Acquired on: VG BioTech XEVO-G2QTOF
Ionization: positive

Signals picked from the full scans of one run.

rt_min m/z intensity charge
3.91 450.113 5.0e2 -
3.92 664.080 3.0e2 -
3.92 630.133 3.7e2 -
3.92 302.041 4.1e2 -
3.92 631.140 3.3e2 -
3.93 325.059 6.1e2 -
3.93 370.245 4.2e2 -
3.93 163.134 4.9e2 -
3.93 518.017 3.2e2 -
3.93 519.016 2.9e2 -
3.94 370.251 3.8e2 -
3.94 302.037 3.3e2 -
3.94 363.137 4.1e2 -
3.94 325.052 3.0e2 -
3.95 363.143 6.8e2 -
3.95 163.133 5.0e2 -
3.95 466.113 7.1e2 1
3.95 325.064 3.1e2 -
3.95 171.992 3.0e2 -
3.96 182.986 3.0e2 -
3.96 363.145 5.6e2 -
3.97 301.032 3.6e2 -
3.98 755.420 3.7e2 -
3.98 465.099 7.3e2 -
3.98 206.082 7.3e2 -
3.98 130.967 5.4e2 -
3.99 186.956 3.9e2 -
4.00 252.089 3.0e2 -
4.00 612.174 4.6e2 -
4.00 169.976 3.9e2 -
4.01 128.951 4.7e2 -
4.02 169.978 3.8e2 -
4.02 186.958 3.2e2 -
4.03 226.182 5.3e2 -
4.03 171.991 2.9e2 -
4.03 226.177 3.9e2 -
4.05 112.019 3.8e2 -
4.05 186.956 5.0e2 -
4.07 465.104 6.1e2 -
4.08 110.020 5.6e2 -
